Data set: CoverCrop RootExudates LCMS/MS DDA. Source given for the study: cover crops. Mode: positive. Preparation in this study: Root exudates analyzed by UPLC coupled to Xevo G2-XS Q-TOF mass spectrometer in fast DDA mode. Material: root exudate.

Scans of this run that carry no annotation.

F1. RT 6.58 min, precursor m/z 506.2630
strong (>30%): 506.2679 139.0436
medium (5-30%): 382.2052 178.0902 303.2259 384.1234 405.1317 213.1508 471.2652 91.0546 479.3882 283.0363 326.1961 391.6523 301.1413 374.1231 346.0996 365.2102 471.2372 497.8366 163.1156 196.1683 288.2317 365.1104 383.8080 389.6945 395.2231 404.2138

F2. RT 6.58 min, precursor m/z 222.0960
strong (>30%): 207.1078 207.0924
medium (5-30%): 140.9926 91.0577 208.1184 206.0964 107.0518 208.1076 191.0989 152.0635 77.0412 113.0159 110.0636 79.0554 121.1016 128.0675 161.0511 166.0830 165.0707 133.0044 220.1066 96.9623 161.0370 140.9687 151.1282 182.1677 81.0333 135.0479

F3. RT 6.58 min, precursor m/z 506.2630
strong (>30%): 433.8153 99.0490 254.2647 452.0847 427.7264 335.1395 348.6577 391.1365 229.1490 342.0890 400.9956 383.0890 411.0442 417.2104 439.0865
medium (5-30%): 353.9330 409.1827 499.2663 182.1544 423.0369 498.7843 188.1285 320.0372 445.2747 450.2330 109.0271 153.1066 164.1179

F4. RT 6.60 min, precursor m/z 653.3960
strong (>30%): 611.7585 121.0311 456.7618 529.2736 635.3479 284.1688 514.7266 548.3550 251.0718 377.0225 442.1013 504.1312 577.3054 637.3627 430.2171 271.1366 368.2541 590.4467 603.7971 606.9769 636.2538 396.0370 525.7266 564.1914 334.2634 411.2860 522.5405 533.2299

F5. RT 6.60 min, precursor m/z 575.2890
strong (>30%): 319.1997 547.2761 143.1196 279.0312 258.1003 236.1649 539.2963 551.8423 489.9395 494.9143 503.1533 155.0316 200.2036 69.0688 397.1958 321.6864 124.0358 494.2198 357.0854 558.4191 117.9583 301.1620 405.0481 430.2582 452.7794 558.3780 217.1049 324.1159

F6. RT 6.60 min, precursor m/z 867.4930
strong (>30%): 470.7745 647.7006 457.2608 706.5340 805.3022 850.5043 602.2806 688.2704 759.6830 858.2593 569.2993 615.3945 636.3076 207.0586 643.1152 744.7750 430.1607 811.3941 848.1011

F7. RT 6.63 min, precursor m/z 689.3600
strong (>30%): 455.2163 156.9995 99.0447 462.0905 245.1777 673.4017 279.1603 643.2234 651.9362 407.1815 71.0339 459.0234 563.0258 117.0602 206.1158 232.1519 293.1548 298.2398 333.2101 416.4035 626.9732 647.5250 674.8685 154.1138 221.1440 385.0019 586.0818 249.1272

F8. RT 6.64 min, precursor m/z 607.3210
strong (>30%): 607.3162 329.1424
medium (5-30%): 361.1795 292.1708 373.7088 439.2603 534.1891 195.0029 353.0395 492.2423 573.8261 506.0948 589.2255 279.1789 468.2130 439.2314 597.3148 226.9576 323.1278 368.9046 487.2458 523.1589 566.9617 232.1055 301.0787 429.6505 521.3645 552.4495

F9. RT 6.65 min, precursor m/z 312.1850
strong (>30%): 159.0815 167.1057 294.2158 194.1133 121.1034 166.1264
medium (5-30%): 194.1239 184.1301 138.1257 167.1181 252.1399 184.1419 148.1106 91.0552 167.1317 93.0749 105.0727 185.1005 179.0827 269.2671 185.1387 91.0492 149.1026 194.1297 266.2026 171.0630 119.0538 295.2119

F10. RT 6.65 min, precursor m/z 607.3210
strong (>30%): 607.3268
medium (5-30%): 329.1333 258.1613 347.2258 531.1865 605.2204 351.1523 571.2246 386.1453 443.4505 491.2247 586.3043 515.1945 532.0856 578.2682 506.1749 481.3088 334.3546 346.6892 274.1390 329.0935 414.2701 483.9667 567.3058
weak (<5%): 222.9683 234.1382 239.1655 301.0701

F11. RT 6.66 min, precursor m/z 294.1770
strong (>30%): 121.1066 138.1320 166.1294 167.1097 266.2112 91.0552 79.0504 156.1355 294.1800 134.9956 194.1206
medium (5-30%): 100.0768 122.0291 93.0670 140.1077 179.0820 167.0868 107.0843 79.0544 166.1158 97.0590 137.0661 83.0857 98.0994 157.1441 207.0744 235.1465 248.1039

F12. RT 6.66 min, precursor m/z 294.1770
strong (>30%): 167.1076 83.0569 184.1339 140.1054 266.2183 202.1606 138.1277 91.0585 218.1038 81.0716
medium (5-30%): 220.1285 107.0840 167.0406 107.0491 234.1332 212.1294 85.0666 212.1191 100.9929 189.0861 137.9786 204.2214 154.0130 238.2101 139.1111 192.1135 129.0700 195.1286

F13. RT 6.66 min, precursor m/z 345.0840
strong (>30%): 304.1729
medium (5-30%): 304.1892 148.9921 113.0581 179.0582 188.0740 299.9973 303.1702 207.1251 271.1676 300.2244 172.1773 201.0900 126.0966 85.0720 229.2448 166.0311 81.0656 263.0989 154.1223 169.0992 297.2090 327.2701 124.0946 154.0224 199.0531 300.1634 305.1707

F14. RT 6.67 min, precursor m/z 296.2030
strong (>30%): 140.9235 296.2022 142.0043 238.1676 109.1027 278.1889 113.0646 109.1086 266.1490 155.1038 121.0665 207.1248 104.0554 186.1065 215.1133 241.1075
medium (5-30%): 165.0651 220.1199 98.0963 150.0278 191.1149 119.0941 212.1448 185.0106 230.1155 125.1004 143.0839 167.1058

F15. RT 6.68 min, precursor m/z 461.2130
strong (>30%): 461.2162 207.0703 380.0496 380.3081 225.0803 285.0883 236.1440 305.2125 280.9643 446.1846 421.1843 389.2596 403.8658 426.3344 269.1449 291.1394 161.1006 233.1094 295.9416 296.1921 329.1992 288.1577 342.6920
medium (5-30%): 188.1212 440.2317 459.4620 442.3325 141.9664

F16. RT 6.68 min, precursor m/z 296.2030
strong (>30%): 168.0033 150.0966 126.0153 279.1851 219.1179 264.1729 107.0877 133.0256 95.0866 278.1279 91.0661 113.1061 235.1008 105.0688 165.0714 254.1457 268.1711 196.0973 210.1003 241.1024 200.0357 278.1903 105.0765 223.1506 239.1029 252.1396 281.1698 95.0119

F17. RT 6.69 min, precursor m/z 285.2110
strong (>30%): 268.2062 98.9660 141.0746 211.1351 224.0510 244.1684 188.1245 206.1679 77.0420 105.0695 185.1194 174.8645 240.1755 162.1423 174.1200 256.2092 269.2036
medium (5-30%): 151.1217 157.1106 239.1716 119.0526 228.1686 224.1444 268.1741 169.0772 255.1247 268.2212 95.0830

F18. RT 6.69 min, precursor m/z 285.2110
strong (>30%): 228.1793 208.1316 269.1309 268.2121 216.0891 202.1217 150.0213 226.9303 117.0685 256.2096 201.1471 249.1530 270.0659 240.2477 270.1878 174.1082 201.0279
medium (5-30%): 77.0412 138.0697 138.9874 161.1331 166.0728 210.1140 224.1491 216.1360 199.1865 213.1618 267.1966

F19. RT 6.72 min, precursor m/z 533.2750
strong (>30%): 261.1582 289.1903 441.1334 475.1167 98.0958 527.9690 365.1925 144.0748 311.1305 489.2897 237.1156 465.0418 320.7709 223.0979 269.1343 288.0251 298.2100 407.2924 419.0801 434.0003 452.1010 157.1198 237.0447 275.2071 458.2917 504.3687 113.0964 184.1739

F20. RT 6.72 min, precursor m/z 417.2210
strong (>30%): 230.1535 334.8585 336.1858 376.0799 337.0198 266.0452 245.1204 357.2918 247.1644 139.1314 251.1631 399.2379 317.2259 331.2162 401.2222 212.1980 165.0510 277.0685 290.1828 346.2779 270.1134 299.1510 142.1583 192.9734 204.9735 241.0192 263.1078 357.2289

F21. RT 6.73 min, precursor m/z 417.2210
strong (>30%): 245.1228 260.1431 201.0939 262.1215 342.2025 263.0579 334.8498 293.9592 215.0838 193.1368 170.0057 172.1387 94.0725 121.0300 289.1870 95.0837 205.0891 226.1170 198.9434 281.0674 299.1267 310.1505 318.2054 399.2132 399.3035 408.1704 177.0872 211.0551

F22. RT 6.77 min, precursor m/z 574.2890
strong (>30%): 545.3068 486.1791 545.7946 321.1331 486.1551 534.3987 438.0611 115.0783
medium (5-30%): 110.0523 348.2129 528.1194 472.2368 565.7852 237.0037 409.0773 469.9489 553.7913 293.1937 377.6919 402.8229 465.1290 557.0565 176.0260 495.1964 140.0682 475.9514 491.1486 510.7582

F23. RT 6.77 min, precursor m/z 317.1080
strong (>30%): 300.2688 214.1235 276.1947
medium (5-30%): 276.2096 300.2821 272.2253 302.1774 159.0482 105.0386 299.2516 188.1212 271.2205 129.0758 85.0698 282.2254 192.1045 244.1012 277.1612 282.2080 229.1580 287.1571 126.1019 183.1257 188.1107 189.0717 67.0517 110.1000 127.0711

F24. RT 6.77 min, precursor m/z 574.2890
strong (>30%): 219.0780 426.2207 534.1987 215.1519 412.2137 542.2665 556.2614 526.2121 531.3165 538.3001 553.2982 207.0602 472.2469 249.1180 444.3778 517.2287 217.1452 209.1175 311.7458 121.0219 467.1270 518.1096 191.1267 250.1697 306.9861 214.9698 529.2509 556.3489

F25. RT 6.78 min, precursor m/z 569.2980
strong (>30%): 569.3064
medium (5-30%): 379.4101 540.2739 511.1523 423.2096 460.2370 423.1854 169.1078 526.2285 370.7626 263.1446 254.9113 268.2017 243.1779 354.1114 261.1277 145.1015 277.9110 451.2222 466.2624 157.9831 99.9969 213.1628 339.1483 346.2334 376.1110 399.0094 410.1562

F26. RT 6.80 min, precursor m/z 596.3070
strong (>30%): 293.2303 487.2072 524.3430 523.2373 283.7193 329.8054 579.2897 581.6252 306.2126 356.1322 363.1961 406.1910 494.7501 100.0757 279.9781 336.8719 358.0849 423.1451 412.6521 538.2871 221.1199 395.7654 379.1234 395.0985 239.1770 280.1010 531.7413 327.1589

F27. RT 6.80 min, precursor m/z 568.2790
strong (>30%): 409.8693 310.7928 523.2085 276.1745 89.0579 559.2802 491.8962 258.1284 255.1967 359.1526 529.0762 99.0540 279.1749 345.1690 143.0741 533.7223 403.2871 396.6643 170.0833 352.0786 64.9812 381.1871 511.1578 512.1624 532.7809 451.0526 482.7297 278.0860

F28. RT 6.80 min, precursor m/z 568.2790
strong (>30%): 351.1722 95.0692 265.1828 277.1617 429.1579 550.3725 386.1832 173.1337 447.7397 188.0703 493.3468 551.0216 247.0154 443.2291 489.2622 511.1360 239.1434 341.2117 368.7898 482.0773 173.0590 233.1641 486.9720 151.0402 201.0759 333.0981 508.2604 514.2837

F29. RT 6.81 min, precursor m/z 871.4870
strong (>30%): 871.4875
weak (<5%): 815.4664 715.3365 597.3556 825.2477 866.3449 749.3242 312.2236 782.9182 462.0601 684.9311 777.0453 867.0500 827.1027 516.2203 812.4553 862.7582

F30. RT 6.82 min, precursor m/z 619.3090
strong (>30%): 525.0648 112.1104 438.0387 167.1174 247.0840 363.2942 410.0431 496.9759 568.7089 579.3180 416.7399 466.7113 579.1646 245.1208 443.2767 491.8570 559.0646 126.0542 247.1258 283.1144 506.5605 502.4865 611.2191
medium (5-30%): 83.0806 157.1292 234.0731 343.1907 502.2863

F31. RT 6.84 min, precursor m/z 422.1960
strong (>30%): 195.1019 224.1059 136.0886 321.1012 247.0930 321.1322 341.2602 326.1138 335.1805 377.1445 338.2495 366.0370 270.2269 135.0441 196.9629 408.0844 103.9250 153.0956 166.0913 224.0848 317.1121 185.1210 263.1982 308.1590 315.2793 341.2146 349.1698 387.2099

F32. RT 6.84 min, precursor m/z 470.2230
strong (>30%): 149.0220 207.0635 207.0724
medium (5-30%): 364.2386 371.9807 151.1115 163.0455 435.3248 127.1195 304.1623 389.2803 429.0799 95.0881 328.0422 353.1967 370.1671 385.2163 198.1567 161.0595 403.1616 116.1089 143.0859 247.0987 289.1042 329.1621 341.0392 356.0822 390.1301

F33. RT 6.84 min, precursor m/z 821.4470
strong (>30%): 821.4508
medium (5-30%): 805.4949
weak (<5%): 720.0396 813.8174 245.1473 177.1112 789.3043 762.1907 99.0513 739.0588 113.0981 533.1129 221.1364 705.8961 204.0926 513.3063 143.1149 515.7584 717.9023 647.2266 775.1443 541.3333 631.7319 700.2786 708.8718 430.1110 445.3151 567.3418

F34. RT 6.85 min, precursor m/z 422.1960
strong (>30%): 89.0612 177.1340 363.1602 112.1154 305.1564 330.6905 276.1475 158.1311 229.1968 362.1493 405.2156 267.1330 404.2494 246.1510 252.1759 137.0389 243.0723 277.1128 377.1662 95.0877 221.0387 358.2555 125.0969 184.0411 191.0730 205.0908 271.2072 301.1453

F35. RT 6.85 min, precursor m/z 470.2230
strong (>30%): 149.0213 149.0301 112.1210 365.1909 340.3083
medium (5-30%): 137.0278 370.8799 373.1947 428.2088 202.1002 231.1729 357.4140 425.2088 161.0858 207.0592 89.0292 151.1043 181.0859 327.1651 399.1953 453.1835 183.1166 353.1111 393.8416 207.0505 183.0651 281.1043 328.1658

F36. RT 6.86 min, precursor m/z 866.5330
strong (>30%): 866.5452
medium (5-30%): 599.9573 849.5358 442.2719 99.0435 664.9409 291.1454 733.9020 844.0121 227.1560 637.9308 117.0912 89.0585 320.2171 442.9600 795.8268 484.3553 762.4223 806.6981 231.1540 560.8719 757.2587 785.9888 808.2974 229.1420 249.1691 699.4113 778.3678

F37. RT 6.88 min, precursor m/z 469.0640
strong (>30%): 142.9421 230.9925 401.2196 89.0583 296.0096 281.1777 437.1530 205.0548 204.0759 376.1586 451.2516 187.0003 189.0516 302.1445 388.1621 426.7003
medium (5-30%): 160.0756 204.9740 156.1363 271.1712 290.1401 347.1193 384.1548 99.0438 156.1044 211.0578 283.2475 299.0706

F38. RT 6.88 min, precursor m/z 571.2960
strong (>30%): 490.0695 390.3034 335.2214 163.0843 333.1278 435.0324 426.0134 441.4738 529.0185 163.0782 381.0861 227.1113 165.0468 288.1273 385.1204 133.0850 203.0343 384.1068 475.0212 398.0789 340.9211 430.9341 217.1082 445.0631 481.2141 489.0539 490.0530 542.7639

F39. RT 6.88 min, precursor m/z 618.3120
strong (>30%): 324.1990 441.2871 475.1075 476.4910 245.1330 530.2999 591.3094 601.3932 415.1969 476.1059 317.1321 425.8068 554.1551
medium (5-30%): 93.0713 200.1237 349.1540 489.4069 561.0449 535.2397 560.2477 390.9279 333.1658 422.2685 587.3665 202.1045 313.1656 353.2334 474.1953

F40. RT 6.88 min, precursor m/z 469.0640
strong (>30%): 229.0596 424.2499 85.0616 327.2206 447.2307 214.1592 253.0957 156.0775 433.3156 197.1185 187.1304 372.0950 283.1299 410.1890 422.2856 429.1776 437.1720 200.1063 217.0730 337.1541 398.9836 347.1001 353.2056 408.1224 114.8867 409.2058 147.0808 320.9773

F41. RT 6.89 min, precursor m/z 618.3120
strong (>30%): 435.7206 577.2395 600.2812 499.2830 236.0867 498.3062 507.1896 577.3354 601.2665 125.0200 255.1281 469.0551 571.3344 200.2337 328.0268 610.8365 609.8181 245.1398 552.0804 577.2043 361.0631 403.2636 453.8922 494.1548
medium (5-30%): 170.1203 298.9292 307.1158 561.9175

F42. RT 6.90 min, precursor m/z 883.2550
strong (>30%): 453.1129
medium (5-30%): 657.8675 686.7548 454.1094 765.3640 454.1307 860.0466 583.1871 843.0959 437.0636 265.1140
weak (<5%): 367.1187 622.9757 842.6548 419.2185 866.4161 319.1094 745.9579 382.7600 883.2609 589.2902 735.0922 818.3944 875.3846 294.0846 339.2441 645.5566 155.1052

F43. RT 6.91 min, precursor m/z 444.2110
strong (>30%): 213.9243 363.0410 296.0715 322.9000 165.0869 402.0724 364.3333 99.0518 175.0878 361.1078 357.1473 427.2948 55.0146 141.0571 156.0838 202.0074 325.1364 79.0575 177.1074 300.2296 184.0691 288.1165 333.1611 158.1188 201.9564 258.0334 333.1792 350.1979

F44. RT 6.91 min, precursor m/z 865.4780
strong (>30%): 865.4827
medium (5-30%): 849.5016
weak (<5%): 860.0540 648.8992 231.1625 531.7488 668.7325 131.0687 351.0182 728.1743 611.3673 824.5424 861.1196 133.0885 323.1743 533.2701 598.5455 763.0125 727.2569 834.2753 844.7029 844.9706 172.1008 443.0952 593.0198 645.1305 738.9864 825.0535

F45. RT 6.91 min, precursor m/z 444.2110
strong (>30%): 99.0415 427.1812 374.1207 362.1761 181.0639 246.1205 299.1317 406.2130 191.1513 403.2237 339.2589 258.2182 363.2323 343.1791 327.1615 293.1457 321.1059 333.1552 96.9235 111.1183 205.1294 247.0760 89.0601 221.0176 367.2915 117.0550 247.1053 363.4287

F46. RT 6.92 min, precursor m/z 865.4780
strong (>30%): 865.4714
medium (5-30%): 849.5206 402.0940 813.4722 174.0390 738.6795 553.1860 725.0942 841.9828 295.1759 670.6259 805.4774 99.0526 402.2843 682.1105 765.2068 844.5683 530.2639 325.1106 349.1202 607.2498 651.2896 828.1968 836.2792 845.4452 850.4959 190.9703 600.1157

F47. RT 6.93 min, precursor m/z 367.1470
strong (>30%): 327.1410
medium (5-30%): 160.1249 267.1191 245.1312 271.0881 207.1101 225.0911 179.1480 133.0726 267.1005 209.0806 327.1024 122.0715 237.1351 138.0985 163.0944 354.1801 221.0835 279.1515 239.1025 150.0674 167.0675 133.0165 151.0412 211.1521 235.1319 237.1120 269.1529

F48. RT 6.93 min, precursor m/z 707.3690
strong (>30%): 187.1178 399.1535 534.0631 656.6055 175.0957 613.1581 690.0549 414.9905 445.2379 563.1785 664.3055 181.0426 591.8394 644.4318 679.3430 371.1492 497.6930 590.2985 606.7861 672.2222 137.0642 496.7736 617.2115 678.2217 517.9595 593.6940 662.9860 663.1440

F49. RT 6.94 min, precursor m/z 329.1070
strong (>30%): 312.2658 157.8980 289.1900 269.1234 243.1282 289.0435 113.0554 191.1818 187.0916 240.0780 288.1888 179.1296 213.0948 225.1045 285.1706 223.1502 195.1032 151.9717 263.1465 242.0687 138.1030 157.0921 131.0828 224.0436 268.2021 270.1626 312.2326 155.0639

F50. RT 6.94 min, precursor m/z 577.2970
strong (>30%): 549.3118 301.0721 396.2922 548.8059 549.8240 182.1071 240.0737 377.1927 437.3521 549.7999 347.1604 313.1879 568.7672 463.3476 239.0882 251.1767 278.1818 367.2941 501.3412 548.2366 513.2212 568.7933 569.2936 230.9705 107.8526 403.6663 448.2158 464.2838

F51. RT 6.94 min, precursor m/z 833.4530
strong (>30%): 833.4478
medium (5-30%): 559.7506 815.3185 177.1147 584.3326 780.7979
weak (<5%): 689.9250 818.7508 416.3053 577.1324 700.9045 171.0663 660.8357 752.9648 354.9506 591.9690 618.5849 712.3585 723.1456 749.3481 770.0552 797.3060 824.8666 135.1150 589.2557 602.8488
